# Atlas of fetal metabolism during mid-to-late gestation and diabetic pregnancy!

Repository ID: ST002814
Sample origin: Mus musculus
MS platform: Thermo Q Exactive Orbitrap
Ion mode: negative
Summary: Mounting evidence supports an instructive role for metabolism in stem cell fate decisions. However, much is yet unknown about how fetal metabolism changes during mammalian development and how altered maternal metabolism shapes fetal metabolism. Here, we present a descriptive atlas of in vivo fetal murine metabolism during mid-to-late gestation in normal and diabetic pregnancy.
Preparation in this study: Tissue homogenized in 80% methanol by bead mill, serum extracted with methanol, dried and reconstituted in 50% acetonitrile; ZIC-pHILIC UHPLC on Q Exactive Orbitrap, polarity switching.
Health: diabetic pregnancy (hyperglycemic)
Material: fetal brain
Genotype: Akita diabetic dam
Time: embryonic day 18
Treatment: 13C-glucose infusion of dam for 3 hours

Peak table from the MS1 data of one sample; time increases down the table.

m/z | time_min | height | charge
370.8714 | 16.30 | 3.8e4 | -
418.8647 | 16.30 | 3.8e4 | -
352.8931 | 16.30 | 3.7e4 | -
368.8671 | 16.30 | 3.1e4 | -
239.9286 | 16.30 | 3.0e4 | -
330.8794 | 16.30 | 2.8e4 | -
378.8722 | 16.30 | 2.8e4 | -
482.8244 | 16.30 | 2.7e4 | -
388.8639 | 16.30 | 2.6e4 | -
292.9082 | 16.30 | 2.5e4 | -
429.8364 | 16.30 | 2.4e4 | -
454.8382 | 16.30 | 2.3e4 | -
421.8493 | 16.30 | 2.2e4 | -
238.9121 | 16.30 | 2.0e4 | -
417.9741 | 16.30 | 1.8e4 | -
291.8944 | 16.35 | 9.9e4 | -
266.9284 | 16.35 | 9.5e4 | -
372.8921 | 16.35 | 8.3e4 | -
364.8716 | 16.35 | 7.2e4 | -
250.9197 | 16.35 | 6.8e4 | -
332.9001 | 16.35 | 6.5e4 | -
306.9208 | 16.35 | 4.4e4 | -
184.9884 | 16.35 | 4.3e4 | -
371.8693 | 16.35 | 3.9e4 | -
258.9085 | 16.35 | 3.3e4 | -
283.9056 | 16.35 | 3.1e4 | -
320.9020 | 16.35 | 2.9e4 | -
436.8430 | 16.35 | 2.8e4 | -
391.8664 | 16.35 | 2.8e4 | -
540.8189 | 16.35 | 2.5e4 | -
458.8266 | 16.35 | 2.1e4 | -
432.8572 | 16.35 | 2.1e4 | -
524.8284 | 16.35 | 2.0e4 | -
483.9455 | 16.35 | 1.8e4 | -
286.9216 | 16.35 | 1.7e4 | -
240.9489 | 16.35 | 1.2e4 | -
397.8580 | 16.41 | 9.1e4 | -
344.8758 | 16.41 | 8.0e4 | -
303.9015 | 16.41 | 7.8e4 | -
336.8877 | 16.41 | 6.7e4 | -
438.8636 | 16.41 | 6.5e4 | -
356.8838 | 16.41 | 6.4e4 | -
373.8837 | 16.41 | 6.4e4 | -
311.8902 | 16.41 | 6.3e4 | -
417.8540 | 16.41 | 6.1e4 | -
515.8297 | 16.41 | 5.6e4 | -
450.8403 | 16.41 | 5.4e4 | -
409.8659 | 16.41 | 5.3e4 | -
523.8176 | 16.41 | 5.0e4 | -
462.8477 | 16.41 | 4.8e4 | -
389.8692 | 16.41 | 4.8e4 | -
384.8749 | 16.41 | 4.2e4 | -
478.8562 | 16.41 | 3.9e4 | -
470.8357 | 16.41 | 3.4e4 | -
101.9793 | 16.41 | 3.4e4 | -
376.8658 | 16.41 | 3.3e4 | -
331.8928 | 16.41 | 2.1e4 | -
313.9014 | 16.41 | 2.0e4 | -
94.9547 | 16.41 | 1.7e4 | -
406.8684 | 16.41 | 1.6e4 | -
182.8979 | 16.47 | 1.1e5 | -
348.3864 | 16.47 | 7.8e4 | 2
314.8989 | 16.47 | 7.7e4 | -
495.8333 | 16.47 | 5.5e4 | -
538.8186 | 16.47 | 5.2e4 | -
366.8842 | 16.47 | 4.9e4 | -
558.8143 | 16.47 | 4.5e4 | -
503.8220 | 16.47 | 4.3e4 | -
548.8151 | 16.47 | 3.9e4 | -
399.8689 | 16.47 | 3.9e4 | -
419.8654 | 16.47 | 3.6e4 | -
556.8036 | 16.47 | 3.6e4 | -
184.8933 | 16.47 | 3.6e4 | -
386.8795 | 16.47 | 3.4e4 | -
333.8972 | 16.47 | 3.4e4 | -
568.8117 | 16.47 | 3.0e4 | -
611.7967 | 16.47 | 2.8e4 | -
566.8023 | 16.47 | 2.5e4 | -
346.8870 | 16.47 | 2.4e4 | -
591.8007 | 16.47 | 2.4e4 | -
576.8000 | 16.47 | 2.4e4 | -
440.8844 | 16.47 | 2.3e4 | -
142.0495 | 16.47 | 1.8e4 | -
293.9189 | 16.47 | 1.8e4 | -
546.8228 | 16.52 | 1.9e5 | -
685.7714 | 16.52 | 1.7e5 | -
632.7893 | 16.52 | 1.5e5 | -
738.7540 | 16.52 | 1.5e5 | -
654.7851 | 16.52 | 1.4e5 | -
484.8489 | 16.52 | 1.3e5 | -
771.7402 | 16.52 | 1.3e5 | -
401.3683 | 16.52 | 9.8e4 | -
908.7037 | 16.52 | 8.2e4 | -
453.8485 | 16.52 | 8.1e4 | -
526.8260 | 16.52 | 7.7e4 | -
601.8014 | 16.52 | 7.1e4 | -
368.3825 | 16.52 | 6.6e4 | 2
802.7386 | 16.52 | 6.6e4 | -
707.7667 | 16.52 | 6.3e4 | -
877.7043 | 16.52 | 6.0e4 | -
505.8327 | 16.52 | 5.9e4 | -
760.7476 | 16.52 | 5.5e4 | -
844.7193 | 16.52 | 5.5e4 | -
696.7746 | 16.52 | 5.1e4 | -
652.7883 | 16.52 | 4.8e4 | -
613.2961 | 16.52 | 4.5e4 | -
666.2782 | 16.52 | 4.4e4 | -
749.7584 | 16.52 | 4.4e4 | -
452.8508 | 16.52 | 4.0e4 | -
590.8130 | 16.52 | 3.9e4 | -
295.4043 | 16.52 | 3.5e4 | -
704.7624 | 16.52 | 2.9e4 | -
719.2603 | 16.52 | 2.6e4 | 2
185.0283 | 16.52 | 2.5e4 | -
82.9730 | 16.52 | 2.5e4 | -
472.8480 | 16.52 | 2.4e4 | -
91.6375 | 16.52 | 2.1e4 | -
100.9957 | 16.58 | 1.2e5 | -
277.9238 | 16.58 | 1.0e5 | -
791.7370 | 16.58 | 1.0e5 | -
122.9607 | 16.58 | 5.5e4 | -
732.0900 | 16.58 | 4.4e4 | -
182.9462 | 16.58 | 4.0e4 | -
343.8953 | 16.58 | 3.7e4 | -
758.7491 | 16.58 | 3.7e4 | -
686.2753 | 16.58 | 3.4e4 | -
100.9773 | 16.58 | 3.4e4 | -
580.3099 | 16.58 | 3.4e4 | 2
643.7947 | 16.58 | 3.1e4 | -
560.3138 | 16.58 | 3.0e4 | -
122.9571 | 16.58 | 2.7e4 | -
100.9898 | 16.58 | 2.4e4 | -
651.7789 | 16.58 | 2.0e4 | -
200.9561 | 16.64 | 1.3e5 | -
620.7809 | 16.64 | 1.3e5 | -
134.9840 | 16.64 | 1.2e5 | -
673.7629 | 16.64 | 1.2e5 | -
726.7456 | 16.64 | 1.1e5 | -
567.7993 | 16.64 | 1.0e5 | -
587.7951 | 16.64 | 9.3e4 | 1
100.9802 | 16.64 | 8.6e4 | -
693.7585 | 16.64 | 8.1e4 | 1
378.8847 | 16.64 | 8.0e4 | -
640.7765 | 16.64 | 7.8e4 | -
268.9236 | 16.64 | 7.6e4 | -
779.7273 | 16.64 | 7.1e4 | -
122.9614 | 16.64 | 7.0e4 | -
746.7428 | 16.64 | 6.7e4 | -
101.0118 | 16.64 | 6.5e4 | -
237.9312 | 16.64 | 6.0e4 | -
662.7713 | 16.64 | 5.7e4 | -
160.9633 | 16.64 | 5.6e4 | -
124.0001 | 16.64 | 5.3e4 | -
832.7092 | 16.64 | 4.6e4 | -
356.9026 | 16.64 | 4.6e4 | -
609.7871 | 16.64 | 4.3e4 | -
799.7255 | 16.64 | 4.0e4 | 1
147.9614 | 16.64 | 3.9e4 | -
715.7524 | 16.64 | 3.5e4 | -
100.9705 | 16.64 | 3.5e4 | -
768.7352 | 16.64 | 3.5e4 | -
81.9895 | 16.64 | 3.3e4 | -
165.9719 | 16.64 | 3.1e4 | -
253.9262 | 16.64 | 3.1e4 | -
724.0823 | 16.64 | 3.0e4 | -
885.6917 | 16.64 | 2.8e4 | -
99.0414 | 16.64 | 2.7e4 | -
617.7752 | 16.64 | 2.4e4 | -
810.7261 | 16.64 | 2.4e4 | -
628.7683 | 16.69 | 2.1e5 | -
522.8042 | 16.69 | 1.9e5 | -
96.9867 | 16.69 | 1.8e5 | -
840.6964 | 16.69 | 1.6e5 | -
734.7324 | 16.69 | 1.4e5 | -
182.9872 | 16.69 | 1.3e5 | -
946.6604 | 16.69 | 1.0e5 | -
562.7969 | 16.69 | 9.5e4 | -
670.7591 | 16.69 | 5.7e4 | -
461.8355 | 16.69 | 4.9e4 | -
178.9742 | 16.69 | 4.5e4 | -
143.0310 | 16.69 | 3.8e4 | -
246.9415 | 16.69 | 3.7e4 | -
187.9540 | 16.69 | 3.6e4 | -
924.6770 | 16.69 | 2.7e4 | -
84.9892 | 16.69 | 2.7e4 | -
184.9397 | 16.69 | 2.6e4 | -
356.3734 | 16.69 | 2.6e4 | -
228.8933 | 16.69 | 2.0e4 | -
456.8329 | 16.75 | 2.2e5 | -
101.0107 | 16.75 | 1.4e5 | -
100.0001 | 16.75 | 1.1e5 | -
122.9801 | 16.75 | 8.3e4 | -
500.8230 | 16.75 | 8.0e4 | -
123.0022 | 16.75 | 7.8e4 | -
82.9733 | 16.75 | 6.0e4 | -
394.8582 | 16.75 | 5.8e4 | -
372.8769 | 16.75 | 4.7e4 | -
328.8870 | 16.75 | 4.7e4 | -
469.8218 | 16.75 | 4.2e4 | -
164.9767 | 16.75 | 2.6e4 | -
